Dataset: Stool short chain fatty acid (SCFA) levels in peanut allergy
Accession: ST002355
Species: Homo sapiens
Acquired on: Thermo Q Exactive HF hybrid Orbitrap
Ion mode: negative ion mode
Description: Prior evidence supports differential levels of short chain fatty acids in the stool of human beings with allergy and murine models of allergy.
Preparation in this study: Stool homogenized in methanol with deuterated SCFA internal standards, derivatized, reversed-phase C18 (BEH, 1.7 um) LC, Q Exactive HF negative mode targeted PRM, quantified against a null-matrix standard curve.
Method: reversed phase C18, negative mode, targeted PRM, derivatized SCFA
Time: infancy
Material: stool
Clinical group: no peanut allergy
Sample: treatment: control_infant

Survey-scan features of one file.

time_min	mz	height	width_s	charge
6.02	265.1307	9.7e3	2	-
6.02	320.9037	6.4e3	18	-
6.02	277.0943	6.3e3	6	-
6.02	410.8126	6.4e3	11	-
6.03	184.8966	6.1e3	4	-
6.03	217.8835	7.8e3	28	-
6.04	180.0407	8.4e3	3	-
6.04	233.0525	6.9e3	3	-
6.04	301.0118	6.3e3	7	-
6.04	296.8903	6.0e3	6	-
6.04	174.9143	7.3e3	5	-
6.05	207.8781	7.7e3	3	-
6.05	168.9909	6.6e3	45	-
6.05	274.9962	6.2e3	3	-
6.05	227.9126	5.9e3	15	-
6.05	229.9009	5.8e3	1	-
6.05	282.9537	1.6e4	67	-
6.06	353.8567	9.2e3	10	-
6.06	322.1521	8.3e3	2	-
6.06	307.9164	6.2e3	1	-
6.06	264.8593	5.8e3	6	-
6.06	257.9190	6.4e3	7	-
6.06	397.8261	5.7e3	4	-
6.06	290.9911	5.6e3	10	-
6.06	164.8353	6.3e3	15	-
6.07	188.9325	1.2e4	49	-
6.07	240.9939	1.0e4	4	-
6.07	158.0813	8.0e3	48	-
6.08	362.1837	7.6e3	3	-
6.08	314.0819	6.8e3	2	-
6.08	242.0136	7.0e3	34	-
6.09	218.8534	7.2e3	22	-
6.09	229.9008	6.2e3	1	-
6.09	372.9029	6.4e3	12	-
6.10	191.0191	7.7e3	3	-
6.10	186.9137	7.1e3	4	-
6.10	248.8998	5.7e3	10	-
6.10	153.9959	1.4e4	3	-
6.10	420.8598	7.5e3	29	-
6.10	375.8780	1.2e4	54	-
6.11	421.1344	1.8e4	3	-
6.11	231.0284	6.8e3	27	-
6.11	319.8097	5.7e3	6	-
6.12	207.8775	1.0e4	28	-
6.12	174.9980	8.1e3	5	-
6.12	363.8696	5.9e3	4	-
6.12	235.8625	2.6e4	7	-
6.12	416.1426	1.3e4	3	-
6.12	471.0827	7.9e3	2	-
6.12	354.1440	7.1e3	2	-
6.12	333.9381	5.9e3	5	-
6.13	314.8508	8.8e3	53	-
6.13	191.0190	6.9e3	2	-
6.13	370.8866	5.6e3	4	-
6.13	209.9208	1.3e4	10	-
6.14	194.8551	7.7e3	36	-
6.14	327.8594	5.7e3	13	-
6.15	236.0675	9.4e3	5	-
6.15	223.8477	6.5e3	2	-
6.15	357.1208	5.8e3	2	-
6.15	235.9915	2.5e4	9	-
6.15	211.0030	5.8e3	19	-
6.16	419.0126	1.2e4	3	-
6.16	210.9831	7.1e3	23	-
6.16	191.0186	7.1e3	2	-
6.16	307.0024	7.0e3	2	-
6.16	211.9178	5.8e3	12	-
6.16	156.9909	5.7e3	1	-
6.16	421.0103	1.1e4	2	-
6.16	222.8989	6.3e3	56	-
6.17	352.1628	1.3e4	2	-
6.18	241.1021	1.2e4	3	-
6.18	258.0654	7.0e3	2	-
6.18	293.0450	1.1e4	3	-
6.18	357.9542	6.9e3	3	-
6.18	175.8865	6.0e3	2	-
6.18	199.0019	5.7e3	13	-
6.18	263.8555	5.7e3	4	-
6.19	320.0637	2.6e4	3	-
6.19	325.0557	1.6e4	3	-
6.19	209.9207	1.1e4	12	-
6.19	383.9301	7.8e3	3	-
6.19	295.0413	7.2e3	4	-
6.19	236.7587	7.3e3	12	-
6.19	348.9646	6.1e3	2	-
6.20	381.9332	1.5e4	3	-
6.20	184.8966	6.4e3	18	-
6.20	216.8716	6.2e3	3	-
6.20	295.0507	9.5e3	2	-
6.20	354.9621	7.0e3	2	-
6.21	153.0159	6.8e3	63	-
6.21	247.0034	6.2e3	2	-
6.21	287.0886	6.0e3	3	-
6.21	259.8972	5.8e3	3	-
6.21	286.9124	1.1e4	63	-
6.21	279.0735	9.0e3	3	-
6.21	253.8267	6.0e3	13	-
6.21	154.8976	5.9e3	9	-
6.22	261.1345	1.1e4	21	-
6.22	174.9972	1.0e4	7	-
